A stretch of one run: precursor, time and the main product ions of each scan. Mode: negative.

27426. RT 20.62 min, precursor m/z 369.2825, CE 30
ms2 <- data.frame(mass_to_charge = c(59.014, 82.102, 99.009, 239.757, 318.935, 369.284),
  intensity = c(22, 10, 20, 11, 9, 100))

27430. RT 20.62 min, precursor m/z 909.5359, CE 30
ms2 <- data.frame(mass_to_charge = c(147.827, 266.201, 318.390, 503.228, 544.329),
  intensity = c(88, 96, 100, 93, 99))

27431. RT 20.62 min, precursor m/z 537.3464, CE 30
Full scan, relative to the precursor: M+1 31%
ms2 <- data.frame(mass_to_charge = c(59.014, 65.036, 335.071, 458.255, 477.325),
  intensity = c(100, 22, 25, 24, 73))

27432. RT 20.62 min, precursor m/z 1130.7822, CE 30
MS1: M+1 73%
ms2 <- data.frame(mass_to_charge = c(131.794, 283.262, 331.596, 377.173, 914.468),
  intensity = c(21, 100, 20, 20, 21))

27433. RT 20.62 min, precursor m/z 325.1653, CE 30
ms2 <- data.frame(mass_to_charge = c(107.102, 253.011),
  intensity = c(100, 95))

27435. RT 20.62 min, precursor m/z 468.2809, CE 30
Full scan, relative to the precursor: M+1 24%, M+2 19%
ms2 <- data.frame(mass_to_charge = c(52.078, 55.689, 61.988, 94.493, 353.202),
  intensity = c(15, 15, 100, 14, 17))

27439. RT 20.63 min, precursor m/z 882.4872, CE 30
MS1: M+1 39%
ms2 <- data.frame(mass_to_charge = c(544.636),
  intensity = c(100))

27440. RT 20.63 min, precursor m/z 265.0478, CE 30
ms2 <- data.frame(mass_to_charge = c(75.290, 75.475, 81.563, 104.448, 106.381, 121.030, 225.898),
  intensity = c(21, 22, 22, 21, 22, 100, 24))

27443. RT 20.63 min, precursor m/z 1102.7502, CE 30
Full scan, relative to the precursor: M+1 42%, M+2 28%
ms2 <- data.frame(mass_to_charge = c(129.889, 255.234, 270.715, 273.771, 620.648, 897.901),
  intensity = c(39, 100, 41, 46, 51, 50))

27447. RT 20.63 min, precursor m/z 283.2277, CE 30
ms2 <- data.frame(mass_to_charge = c(283.264, 283.346),
  intensity = c(100, 1))

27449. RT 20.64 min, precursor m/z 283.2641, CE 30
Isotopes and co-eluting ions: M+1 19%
ms2 <- data.frame(mass_to_charge = c(283.199, 283.264, 283.347),
  intensity = c(1, 100, 1))

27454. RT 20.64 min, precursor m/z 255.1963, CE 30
ms2 <- data.frame(mass_to_charge = c(255.124, 255.163, 255.200, 255.233),
  intensity = c(1, 1, 4, 100))

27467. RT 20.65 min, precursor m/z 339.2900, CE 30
ms2 <- data.frame(mass_to_charge = c(81.884, 85.010, 251.903, 314.065, 339.288),
  intensity = c(22, 20, 22, 26, 100))

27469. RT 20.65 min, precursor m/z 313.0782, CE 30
ms2 <- data.frame(mass_to_charge = c(59.014, 65.881, 66.946, 91.022),
  intensity = c(32, 10, 12, 100))

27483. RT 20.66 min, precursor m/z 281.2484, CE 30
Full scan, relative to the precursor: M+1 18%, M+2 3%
ms2 <- data.frame(mass_to_charge = c(116.972, 281.249),
  intensity = c(1, 100))

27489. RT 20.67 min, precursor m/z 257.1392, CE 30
ms2 <- data.frame(mass_to_charge = c(59.014, 87.009, 257.142),
  intensity = c(36, 41, 100))

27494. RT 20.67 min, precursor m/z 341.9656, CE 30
ms2 <- data.frame(mass_to_charge = c(68.996, 79.306, 110.212, 112.985, 138.720, 158.785, 164.210, 179.386),
  intensity = c(13, 7, 8, 100, 7, 7, 7, 7))

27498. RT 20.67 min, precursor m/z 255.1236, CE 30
ms2 <- data.frame(mass_to_charge = c(173.046),
  intensity = c(100))

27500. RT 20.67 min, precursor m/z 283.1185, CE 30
ms2 <- data.frame(mass_to_charge = c(282.252, 283.199, 283.264),
  intensity = c(1, 1, 100))

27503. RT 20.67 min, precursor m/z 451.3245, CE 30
ms2 <- data.frame(mass_to_charge = c(61.989, 121.029, 123.073, 127.905, 216.900, 272.872),
  intensity = c(35, 100, 15, 15, 13, 13))

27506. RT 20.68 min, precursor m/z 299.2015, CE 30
ms2 <- data.frame(mass_to_charge = c(59.014, 217.004, 239.159),
  intensity = c(100, 85, 27))

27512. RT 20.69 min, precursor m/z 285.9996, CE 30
ms2 <- data.frame(mass_to_charge = c(59.014, 225.979),
  intensity = c(100, 20))

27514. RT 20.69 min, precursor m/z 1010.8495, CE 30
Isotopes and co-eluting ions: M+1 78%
ms2 <- data.frame(mass_to_charge = c(267.233, 281.248, 295.264, 295.307, 296.269, 703.228, 714.581, 732.591, 1010.850),
  intensity = c(2, 23, 100, 4, 7, 2, 5, 7, 37))

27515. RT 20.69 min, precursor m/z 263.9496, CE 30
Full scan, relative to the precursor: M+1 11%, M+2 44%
ms2 <- data.frame(mass_to_charge = c(62.330, 64.894, 76.091, 235.729),
  intensity = c(89, 96, 100, 97))

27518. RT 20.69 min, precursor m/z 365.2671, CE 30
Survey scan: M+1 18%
ms2 <- data.frame(mass_to_charge = c(127.845, 283.264, 362.667, 365.270),
  intensity = c(8, 100, 10, 16))

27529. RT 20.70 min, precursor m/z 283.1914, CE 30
ms2 <- data.frame(mass_to_charge = c(283.184, 283.198, 283.264, 283.347),
  intensity = c(1, 1, 100, 1))

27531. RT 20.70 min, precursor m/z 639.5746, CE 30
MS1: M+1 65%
ms2 <- data.frame(mass_to_charge = c(68.199, 77.643, 128.640, 139.413, 225.201, 627.396),
  intensity = c(83, 96, 98, 83, 100, 91))

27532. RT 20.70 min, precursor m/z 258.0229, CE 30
ms2 <- data.frame(mass_to_charge = c(50.933, 61.988, 89.039, 121.030, 173.046, 230.010),
  intensity = c(40, 50, 47, 57, 100, 39))

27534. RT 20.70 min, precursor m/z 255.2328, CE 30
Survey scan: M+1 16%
ms2 <- data.frame(mass_to_charge = c(255.161, 255.200, 255.233, 255.287, 255.303),
  intensity = c(1, 4, 100, 1, 1))

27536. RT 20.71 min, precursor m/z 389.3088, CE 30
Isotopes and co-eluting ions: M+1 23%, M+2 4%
ms2 <- data.frame(mass_to_charge = c(59.014),
  intensity = c(100))

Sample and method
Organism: Caenorhabditis elegans
Mass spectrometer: Thermo Orbitrap ID-X Tribrid
Sample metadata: material: whole worms (day 1 adults); time: day 1 adult; genotype: osm-8(dr170) mutant; medium: NGM plates with OP50, 51 mM NaCl; method: negative mode lipidomics, C18; chromatography: Reversed phase; Thermo Accucore Vanquish C18+ UHPLC (100 x 2.1mm, 1.5um)
Dataset: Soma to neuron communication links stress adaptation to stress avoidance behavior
